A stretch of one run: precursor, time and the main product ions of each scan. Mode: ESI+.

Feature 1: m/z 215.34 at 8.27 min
DOMINANT (>50%) | 119.20, 137.23
INTERMEDIATE (10-50%) | 91.14, 93.16, 95.18, 109.21, 147.23, 165.25, 201.31
MINOR (<10%) | 55.07, 67.12, 69.10, 81.15, 101.12, 105.17, 123.20, 155.26, 183.28, 197.31

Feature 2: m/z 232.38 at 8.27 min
DOMINANT (>50%) | 119.20, 137.23, 165.25, 201.31
INTERMEDIATE (10-50%) | 91.14, 93.16, 95.18, 109.21, 147.23, 183.28, 197.31, 215.34
MINOR (<10%) | 55.07, 67.12, 101.12, 106.07, 123.20, 150.10, 155.26, 232.44

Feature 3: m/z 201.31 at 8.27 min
DOMINANT (>50%) | 119.20, 137.23
INTERMEDIATE (10-50%) | 67.12, 91.14, 93.16, 95.18, 101.12, 109.21, 147.23, 165.25, 201.31
MINOR (<10%) | 55.07, 69.10, 73.10, 79.13, 81.15, 85.11, 105.17, 123.20, 155.26, 183.28

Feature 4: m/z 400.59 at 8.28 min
DOMINANT (>50%) | 305.44, 323.47, 333.46, 351.49, 365.52, 383.55
INTERMEDIATE (10-50%) | 245.36, 259.39, 273.38, 287.41, 291.41, 319.47, 337.50, 347.49, 351.46, 383.51, 400.68

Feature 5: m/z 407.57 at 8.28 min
DOMINANT (>50%) | 373.54, 391.56, 407.54, 407.57
INTERMEDIATE (10-50%) | 241.36, 269.38, 313.45, 329.46, 345.51, 347.49, 357.49, 359.51, 375.52, 389.55, 391.53, 407.61, 407.66

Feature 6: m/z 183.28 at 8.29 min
DOMINANT (>50%) | 91.14, 119.20, 137.23
INTERMEDIATE (10-50%) | 55.07, 67.12, 81.15, 93.16, 95.18, 109.21, 114.08, 123.20, 147.23, 165.25, 183.28
MINOR (<10%) | 55.11, 57.00, 59.99, 69.10, 73.10, 79.13, 85.11, 91.04, 101.06, 101.12, 105.17, 109.17, 119.09, 123.17, 132.10, 142.10, 142.12, 146.84, 146.85, 151.19, 155.14

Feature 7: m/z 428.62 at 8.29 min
DOMINANT (>50%) | 333.46, 351.49, 361.49, 365.52, 379.51, 393.54, 393.58, 411.57
INTERMEDIATE (10-50%) | 165.25, 273.38, 301.41, 319.43, 347.49, 375.55, 379.55, 411.61, 428.70

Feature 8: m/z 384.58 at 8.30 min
DOMINANT (>50%) | 384.63
INTERMEDIATE (10-50%) | 271.40, 275.36, 289.39, 289.43, 303.46, 307.42, 307.46, 317.45, 321.49, 335.44, 335.48, 349.47, 349.51, 367.50, 367.54

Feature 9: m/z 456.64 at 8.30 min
DOMINANT (>50%) | 389.55, 407.54, 407.57, 421.57, 421.60, 439.60, 439.63
INTERMEDIATE (10-50%) | 343.49, 347.46, 361.49, 361.52, 375.52, 379.51, 389.51, 393.54, 403.57, 456.67, 456.73

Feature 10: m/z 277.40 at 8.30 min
DOMINANT (>50%) | 157.21
INTERMEDIATE (10-50%) | 129.15, 133.18
MINOR (<10%) | 69.07, 69.10, 87.09, 105.12, 111.12, 115.15, 139.14, 157.17, 157.22, 158.21, 173.54, 185.23, 189.28, 189.32, 203.24, 203.27, 203.29, 203.31, 217.30, 217.34, 231.37, 236.40, 259.39, 277.38, 277.42

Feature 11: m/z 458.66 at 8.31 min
DOMINANT (>50%) | 365.52, 393.54, 411.57, 425.60
INTERMEDIATE (10-50%) | 273.38, 315.43, 319.43, 333.46, 347.49, 351.49, 361.49, 375.52, 379.51, 407.57, 411.54, 419.58

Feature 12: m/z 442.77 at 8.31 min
DOMINANT (>50%) | 117.21, 175.31, 425.73
INTERMEDIATE (10-50%) | 115.19, 233.41, 315.44, 329.46, 333.46, 347.49, 365.52, 375.52, 379.55, 393.54, 407.57, 425.60, 426.74
MINOR (<10%) | 407.61, 408.58, 442.73

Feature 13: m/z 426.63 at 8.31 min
DOMINANT (>50%) | 331.48, 359.50, 377.53, 391.56, 409.56, 409.59
INTERMEDIATE (10-50%) | 125.22, 313.45, 317.45, 349.47, 349.51, 363.54, 373.53, 377.50, 391.53, 426.64

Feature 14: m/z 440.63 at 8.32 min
DOMINANT (>50%) | 316.43, 345.48, 363.50, 391.53, 405.56, 405.59, 423.58, 423.62
INTERMEDIATE (10-50%) | 331.45, 345.51, 373.50, 373.53, 377.53, 387.56, 391.56, 440.63, 440.66, 440.71

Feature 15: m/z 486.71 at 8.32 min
DOMINANT (>50%) | 244.40, 486.79
INTERMEDIATE (10-50%) | 123.24, 391.56, 419.59, 433.62, 437.58, 437.61, 451.61, 451.64
MINOR (<10%) | 101.12, 145.19, 245.40, 359.51, 373.53, 387.53, 401.56, 419.55, 433.65, 451.68, 469.64, 469.67, 470.68

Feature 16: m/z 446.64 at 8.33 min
DOMINANT (>50%) | 319.43, 351.49, 379.51, 397.54, 411.57, 446.66
INTERMEDIATE (10-50%) | 231.33, 291.41, 301.41, 333.46, 337.46, 347.46, 365.48, 369.52, 379.55, 393.54, 411.61, 446.69, 446.73, 446.77

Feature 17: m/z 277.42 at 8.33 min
DOMINANT (>50%) | 157.21
INTERMEDIATE (10-50%) | 129.15, 133.18
MINOR (<10%) | 69.07, 69.10, 105.12, 111.12, 115.15, 139.14, 157.17, 171.29, 173.55, 185.23, 189.28, 199.31, 203.24, 203.27, 203.29, 203.31, 217.30, 217.34, 231.37, 245.36, 259.39, 277.38, 277.42, 277.45

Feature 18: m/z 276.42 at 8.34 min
DOMINANT (>50%) | 69.10, 157.21
INTERMEDIATE (10-50%) | 133.18, 155.22, 262.28
MINOR (<10%) | 87.13, 105.12, 115.15, 129.15, 133.16, 135.18, 139.14, 167.24, 199.29, 216.32, 217.26, 217.30, 217.34, 227.32, 235.37, 244.34, 259.37, 263.28, 276.40, 276.43, 276.47, 276.51

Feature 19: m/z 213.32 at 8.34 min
DOMINANT (>50%) | 135.21, 153.24, 181.27
INTERMEDIATE (10-50%) | 67.12, 93.16, 107.19, 109.21, 111.19, 117.19, 139.21
MINOR (<10%) | 55.07, 79.13, 85.04, 91.14, 101.16, 111.15, 163.24, 199.29

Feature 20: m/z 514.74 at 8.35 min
DOMINANT (>50%) | 419.59, 447.61, 465.64, 479.67, 479.70
INTERMEDIATE (10-50%) | 173.54, 370.34, 387.53, 401.56, 405.56, 415.55, 419.55, 429.58, 433.58, 447.64, 461.64, 461.67, 465.60, 465.67, 466.64, 479.63, 480.67, 480.71, 497.66, 497.70, 497.73, 498.70, 514.73, 514.79, 514.83, 514.86

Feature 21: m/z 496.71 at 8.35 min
DOMINANT (>50%) | 401.56, 419.59, 429.58, 443.65, 447.61, 461.64, 461.67, 479.67, 479.70
INTERMEDIATE (10-50%) | 127.16, 383.53, 387.53, 401.59, 415.59, 429.62, 433.61, 443.61, 447.64, 462.64, 462.68, 464.65, 479.63, 480.67, 480.71, 496.68, 496.71, 496.75, 496.83

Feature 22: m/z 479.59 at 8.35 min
DOMINANT (>50%) | 479.59
INTERMEDIATE (10-50%) | 85.15, 89.13, 91.14, 93.16, 105.17, 117.19, 119.20, 131.22, 133.20, 143.23, 157.26, 445.63, 463.66, 479.63, 479.67, 479.82
MINOR (<10%) | 171.29, 173.54, 461.68, 462.68, 463.62, 479.70

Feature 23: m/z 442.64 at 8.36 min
DOMINANT (>50%) | 117.21, 175.31, 425.73
INTERMEDIATE (10-50%) | 233.41, 315.44, 333.46, 347.49, 365.52, 375.52, 379.55, 389.55, 393.54, 407.57, 407.61, 425.60
MINOR (<10%) | 115.19, 287.41, 426.74, 442.73

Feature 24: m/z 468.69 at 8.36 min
DOMINANT (>50%) | 375.52, 403.54, 403.58, 417.60, 421.57, 435.60, 435.63, 453.63, 453.66
INTERMEDIATE (10-50%) | 315.44, 343.46, 361.49, 375.55, 389.55, 393.54, 407.57, 421.60

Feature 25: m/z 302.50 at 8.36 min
DOMINANT (>50%) | 95.14, 99.14, 235.37
INTERMEDIATE (10-50%) | 149.24, 165.25, 171.29, 175.29, 177.27, 189.31, 207.34, 209.32, 217.34, 253.36, 267.42, 302.51, 302.53
MINOR (<10%) | 85.11

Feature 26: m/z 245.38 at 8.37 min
DOMINANT (>50%) | 135.21, 181.27
INTERMEDIATE (10-50%) | 93.16, 139.21, 153.24, 163.24, 185.29, 199.29, 245.36
MINOR (<10%) | 55.07, 107.19, 109.21, 111.19, 117.19, 185.28, 213.31, 245.40

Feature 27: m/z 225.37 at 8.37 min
DOMINANT (>50%) | 57.09, 85.04, 197.35, 225.37
INTERMEDIATE (10-50%) | 55.07, 81.15, 93.16, 105.17, 107.19, 109.21, 117.09, 118.10, 119.20, 125.22, 137.23, 144.14, 162.13, 162.17, 165.25, 179.32, 193.28, 225.35, 225.42

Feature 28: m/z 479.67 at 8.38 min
DOMINANT (>50%) | 445.63, 479.59, 479.66
INTERMEDIATE (10-50%) | 91.14, 93.16, 105.17, 119.20, 131.22, 143.23, 385.55, 399.58, 413.57, 417.60, 431.60, 445.59, 445.66, 461.68, 462.64, 462.67, 463.62, 463.66, 463.69, 479.63, 479.70, 479.82

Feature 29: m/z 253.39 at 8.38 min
DOMINANT (>50%) | 107.16, 167.24, 179.28
INTERMEDIATE (10-50%) | 105.17, 123.20, 175.29, 193.28, 193.31, 208.38, 211.31, 221.34, 235.37, 253.36, 253.39
MINOR (<10%) | 81.11, 85.04, 119.20, 146.85, 161.26

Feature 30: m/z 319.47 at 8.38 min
DOMINANT (>50%) | 241.36, 255.39, 259.39, 301.44, 319.47
INTERMEDIATE (10-50%) | 171.29, 185.28, 195.31, 199.31, 213.34, 259.35, 266.41, 273.42, 279.37, 283.41, 319.51

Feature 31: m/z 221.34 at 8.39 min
DOMINANT (>50%) | 189.24, 203.31, 221.34
INTERMEDIATE (10-50%) | 55.07, 91.14, 105.17, 119.20, 121.22, 123.20, 133.23, 137.20, 147.26, 157.26, 161.22, 161.26, 175.29, 193.31, 207.27
MINOR (<10%) | 57.02, 85.11

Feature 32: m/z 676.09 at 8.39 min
DOMINANT (>50%) | 156.26, 676.09
INTERMEDIATE (10-50%) | 658.07
MINOR (<10%) | 121.18, 135.21, 146.85, 146.86, 153.24, 157.26, 165.25, 173.54, 179.25, 207.27, 237.35, 238.38, 239.38, 247.34, 261.37, 291.41, 329.95, 384.19, 481.65, 484.79, 515.80, 556.82, 590.72, 596.00, 614.03, 615.04, 640.03, 641.04, 641.88, 648.46, 659.07

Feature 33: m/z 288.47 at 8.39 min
DOMINANT (>50%) | 239.36
INTERMEDIATE (10-50%) | 121.22, 175.29, 179.28, 193.31, 203.31, 221.34
MINOR (<10%) | 85.11, 101.12, 109.17, 111.15, 123.20, 133.23, 137.20, 157.26, 167.24, 185.28, 211.34

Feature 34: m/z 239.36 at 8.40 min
DOMINANT (>50%) | 179.28, 207.31, 239.36
INTERMEDIATE (10-50%) | 55.07, 95.14, 101.12, 109.17, 111.15, 121.22, 123.17, 123.20, 133.23, 137.20, 161.26, 175.29, 193.31, 203.31, 221.34, 239.38
MINOR (<10%) | 85.11

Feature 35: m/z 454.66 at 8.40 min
DOMINANT (>50%) | 359.50, 387.53, 405.56, 419.59, 419.62, 437.61
INTERMEDIATE (10-50%) | 299.42, 327.45, 345.48, 373.53, 377.53, 387.56, 391.56, 401.56, 401.59, 437.65, 454.66, 454.70, 454.71

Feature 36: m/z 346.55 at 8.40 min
DOMINANT (>50%) | 176.25, 346.55
INTERMEDIATE (10-50%) | 61.07, 110.17, 128.20, 158.22, 159.21, 194.28, 328.52, 329.50
MINOR (<10%) | 111.15, 117.15, 135.25, 173.55, 219.32, 279.40, 297.43, 298.50, 346.61

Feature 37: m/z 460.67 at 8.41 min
DOMINANT (>50%) | 361.49, 365.52, 379.51, 393.54, 411.57, 425.60
INTERMEDIATE (10-50%) | 173.54, 273.38, 305.44, 315.43, 319.43, 333.46, 347.49, 351.49, 375.52, 407.57, 460.66, 460.69, 460.73

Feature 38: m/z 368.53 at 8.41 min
DOMINANT (>50%) | 275.40, 293.43, 307.46, 321.45, 335.48, 353.51
INTERMEDIATE (10-50%) | 215.32, 233.35, 243.34, 247.38, 261.37, 279.40, 303.42, 317.49, 335.52, 338.49

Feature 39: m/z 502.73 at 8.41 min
DOMINANT (>50%) | 407.57, 435.60, 453.63, 466.74, 467.66, 502.79
INTERMEDIATE (10-50%) | 115.15, 173.54, 357.49, 375.52, 389.55, 393.54, 403.54, 417.57, 421.57, 435.63, 436.60, 449.63, 449.66, 453.59, 467.62, 467.69, 468.66, 484.77, 485.69, 502.75

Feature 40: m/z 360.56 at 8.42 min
DOMINANT (>50%) | 163.24, 167.24, 261.37, 293.43
INTERMEDIATE (10-50%) | 107.16, 115.15, 121.18, 153.21, 195.29, 215.32, 233.35, 247.38, 301.44, 311.42, 325.49, 343.49, 360.65
MINOR (<10%) | 135.18

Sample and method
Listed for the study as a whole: Synechococcus, environmental samples
MS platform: Orbitrap ID-X
Preparation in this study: Solid-phase extraction (PPL) of marine DOM and algal extracts; LC-MS/MS on Orbitrap ID-X, positive mode, data-dependent MS2.
Extract: PPL solid-phase extraction
Method: Orbitrap ID-X, positive mode, MS2
Title: DOM Interlab-LCMS 2021 - lab13
